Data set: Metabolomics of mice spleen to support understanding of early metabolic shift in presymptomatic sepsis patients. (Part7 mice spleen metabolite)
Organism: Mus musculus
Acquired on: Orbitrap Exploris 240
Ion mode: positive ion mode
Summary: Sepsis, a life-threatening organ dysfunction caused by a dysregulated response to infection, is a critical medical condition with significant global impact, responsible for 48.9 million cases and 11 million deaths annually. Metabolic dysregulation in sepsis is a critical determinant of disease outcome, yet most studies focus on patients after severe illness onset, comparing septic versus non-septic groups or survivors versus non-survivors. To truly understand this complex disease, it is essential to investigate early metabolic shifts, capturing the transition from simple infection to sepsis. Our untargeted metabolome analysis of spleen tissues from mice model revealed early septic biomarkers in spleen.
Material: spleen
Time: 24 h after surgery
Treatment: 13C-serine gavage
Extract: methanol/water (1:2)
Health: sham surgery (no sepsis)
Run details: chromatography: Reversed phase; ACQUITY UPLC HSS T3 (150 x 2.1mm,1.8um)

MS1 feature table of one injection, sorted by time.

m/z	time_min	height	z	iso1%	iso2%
311.142	6.99	5.6e5	-	-	-
621.930	6.99	5.3e5	-	-	-
679.119	6.99	4.0e5	-	-	-
678.867	6.99	3.9e5	-	-	-
622.532	6.99	3.8e5	-	-	-
610.739	6.99	3.7e5	-	-	-
611.339	6.99	3.5e5	-	-	-
381.211	6.99	3.2e5	-	-	-
933.288	6.99	2.5e5	-	-	-
802.664	7.00	1.8e6	2	51	-
320.207	7.00	1.3e6	-	-	-
802.416	7.00	1.1e6	2	133	-
642.332	7.00	6.1e5	-	-	-
642.534	7.00	4.8e5	-	-	-
382.210	7.00	4.8e5	-	-	-
324.190	7.00	3.9e5	-	-	-
933.523	7.00	3.8e5	-	-	-
874.970	7.01	1.7e6	2	76	-
113.060	7.01	1.7e6	-	-	-
318.181	7.01	1.3e6	-	-	-
423.275	7.01	1.0e6	2	36	-
801.385	7.01	8.9e5	2	104	-
219.123	7.01	8.1e5	-	-	-
81.874	7.01	5.4e5	-	-	-
81.930	7.01	4.8e5	-	-	-
530.830	7.01	4.0e5	-	-	-
241.105	7.01	3.9e5	-	-	-
277.128	7.01	3.7e5	-	-	-
727.754	7.01	3.7e5	3	112	-
730.635	7.01	3.3e5	-	-	-
591.311	7.01	3.3e5	-	-	-
340.163	7.01	2.9e5	-	-	-
462.568	7.02	2.3e6	3	79	-
747.856	7.02	2.1e6	2	79	-
763.824	7.02	7.4e5	2	105	-
227.212	7.02	6.2e5	-	-	-
691.864	7.02	5.7e5	2	44	-
704.339	7.02	5.7e5	2	78	-
747.220	7.02	5.5e5	-	-	-
819.977	7.02	4.9e5	2	79	-
774.813	7.02	4.4e5	2	71	-
346.234	7.02	3.6e5	-	-	-
720.307	7.02	3.6e5	2	58	-
763.322	7.02	3.3e5	-	-	-
733.214	7.02	3.0e5	-	-	-
316.223	7.02	2.9e5	-	-	-
77.040	7.02	2.8e5	-	-	-
277.158	7.04	2.6e6	-	-	-
529.330	7.04	2.5e6	2	60	-
659.351	7.04	1.8e6	-	-	-
659.551	7.04	1.6e6	-	-	-
659.752	7.04	1.2e6	-	-	-
445.288	7.04	1.0e6	2	39	-
659.151	7.04	7.5e5	-	-	-
767.754	7.04	4.5e5	3	102	-
378.239	7.04	4.4e5	-	-	-
299.140	7.04	4.2e5	-	-	-
829.430	7.04	3.9e5	-	-	-
747.620	7.04	3.7e5	-	-	-
81.986	7.04	3.3e5	-	-	-
758.843	7.04	3.2e5	2	96	-
691.613	7.04	2.8e5	2	122	-
717.392	7.04	2.7e5	-	-	-
212.176	7.04	2.7e5	-	-	-
376.224	7.04	2.6e5	-	-	-
803.562	7.05	6.0e5	2	57	-
276.126	7.05	5.4e5	-	-	-
803.962	7.05	5.0e5	-	-	-
479.229	7.05	4.5e5	-	-	-
111.117	7.05	4.4e5	-	-	-
815.967	7.05	3.8e5	-	-	-
141.091	7.05	3.2e5	-	-	-
816.067	7.05	2.8e5	-	-	-
803.760	7.06	6.6e5	-	-	-
803.861	7.06	6.5e5	-	-	-
342.238	7.06	6.4e5	-	-	-
730.785	7.06	6.1e5	-	-	-
203.121	7.06	5.7e5	-	-	-
730.967	7.06	5.1e5	-	-	-
364.233	7.06	5.1e5	-	-	-
730.602	7.06	4.8e5	-	-	-
803.662	7.06	4.2e5	-	-	-
808.762	7.06	3.7e5	-	-	-
892.958	7.06	3.6e5	-	-	-
741.881	7.06	3.4e5	-	-	-
731.057	7.06	3.1e5	-	-	-
808.961	7.06	3.0e5	-	-	-
731.149	7.06	2.9e5	1	64	-
892.845	7.06	2.7e5	-	-	-
213.110	7.06	2.6e5	-	-	-
630.929	7.07	2.0e6	-	-	-
631.129	7.07	1.8e6	-	-	-
630.728	7.07	1.3e6	1	18	-
631.330	7.07	1.3e6	-	-	-
467.301	7.07	9.5e5	2	42	-
631.530	7.07	7.1e5	-	-	-
730.878	7.07	6.0e5	-	-	-
730.694	7.07	4.7e5	-	-	-
794.155	7.07	4.1e5	-	-	-
793.903	7.07	4.1e5	-	-	-
453.344	7.07	4.0e5	-	-	-
815.867	7.07	2.6e5	-	-	-
893.067	7.07	2.6e5	-	-	-
732.060	7.07	2.5e5	-	-	-
588.321	7.08	2.3e6	3	100	-
443.323	7.08	5.6e5	-	-	-
766.224	7.08	5.6e5	-	-	-
311.142	7.08	5.5e5	-	-	-
766.057	7.08	5.1e5	-	-	-
919.066	7.08	4.3e5	-	-	-
939.850	7.08	3.9e5	-	-	-
919.266	7.08	3.5e5	-	-	-
881.979	7.08	3.2e5	2	121	-
766.390	7.08	3.0e5	-	-	-
281.184	7.09	1.5e6	1	14	-
769.334	7.09	1.4e6	1	51	-
846.067	7.09	1.2e6	-	-	-
769.243	7.09	1.2e6	1	28	19
845.966	7.09	1.2e6	-	-	-
769.061	7.09	1.0e6	-	-	-
769.425	7.09	9.1e5	1	70	20
489.315	7.09	8.5e5	2	44	-
768.971	7.09	7.9e5	-	-	-
484.313	7.09	7.6e5	-	-	-
845.767	7.09	7.1e5	2	126	-
769.516	7.09	5.6e5	-	-	-
770.608	7.09	5.5e5	-	-	-
705.140	7.09	5.4e5	-	-	-
705.307	7.09	5.3e5	-	-	-
847.468	7.09	5.2e5	-	-	-
705.056	7.09	4.9e5	3	74	-
506.295	7.09	4.6e5	-	-	-
769.608	7.09	4.2e5	-	-	-
705.224	7.09	4.2e5	-	-	-
706.391	7.09	4.1e5	-	-	-
706.308	7.09	4.1e5	-	-	-
846.466	7.09	3.9e5	-	-	-
847.268	7.09	3.9e5	2	53	-
706.474	7.09	3.7e5	-	-	-
847.368	7.09	3.7e5	1	56	-
770.881	7.09	3.4e5	-	-	-
771.060	7.09	3.3e5	-	-	-
847.669	7.09	3.2e5	-	-	-
846.569	7.09	3.0e5	-	-	-
358.270	7.09	3.0e5	-	-	-
940.182	7.09	2.9e5	-	-	-
769.152	7.10	1.1e6	-	-	-
770.518	7.10	9.5e5	-	-	-
846.167	7.10	9.3e5	-	-	-
806.169	7.10	7.7e5	2	62	-
88.022	7.10	7.7e5	-	-	-
845.867	7.10	7.2e5	2	75	-
600.280	7.10	5.5e5	1	34	-
578.298	7.10	5.3e5	1	31	-
805.917	7.10	5.2e5	2	133	-
721.425	7.10	5.1e5	3	116	-
770.700	7.10	4.8e5	-	-	-
706.225	7.10	4.7e5	-	-	-
645.336	7.10	4.2e5	-	-	-
645.136	7.10	4.1e5	-	-	-
167.107	7.10	4.0e5	-	-	-
939.739	7.10	3.7e5	3	153	-
285.131	7.10	3.6e5	-	-	-
768.878	7.10	3.4e5	-	-	-
770.791	7.10	2.9e5	-	-	-
511.328	7.11	8.7e5	2	43	-
228.232	7.11	6.7e5	-	-	-
245.138	7.11	3.6e5	-	-	-
241.204	7.12	2.2e6	2	31	-
366.236	7.12	1.4e6	-	-	-
533.341	7.12	8.0e5	2	61	-
213.160	7.12	5.1e5	-	-	-
159.065	7.13	2.6e6	1	9	-
852.693	7.13	1.7e6	2	55	-
852.944	7.13	1.6e6	-	-	-
627.688	7.13	1.2e6	3	111	-
852.442	7.13	9.5e5	1	63	-
219.138	7.13	8.4e5	-	-	-
293.186	7.13	8.1e5	-	-	-
682.356	7.13	6.3e5	-	-	-
280.238	7.13	5.0e5	-	-	-
682.557	7.13	4.9e5	-	-	-
682.155	7.13	4.6e5	-	-	-
301.162	7.13	4.3e5	-	-	-
682.757	7.13	4.0e5	-	-	-
277.141	7.13	3.3e5	-	-	-
682.958	7.13	2.6e5	-	-	-
229.227	7.14	9.6e5	-	-	-
555.354	7.14	7.5e5	2	56	-
552.842	7.14	7.0e5	2	64	-
373.090	7.14	6.4e5	-	-	-
366.176	7.14	5.9e5	-	-	-
335.134	7.14	5.6e5	-	-	-
229.143	7.14	4.6e5	-	-	-
904.865	7.14	4.1e5	-	-	-
780.691	7.14	3.8e5	-	-	-
269.136	7.14	2.7e5	-	-	-
768.393	7.16	2.2e6	-	-	-
768.226	7.16	1.5e6	3	111	-
768.727	7.16	1.5e6	-	-	-
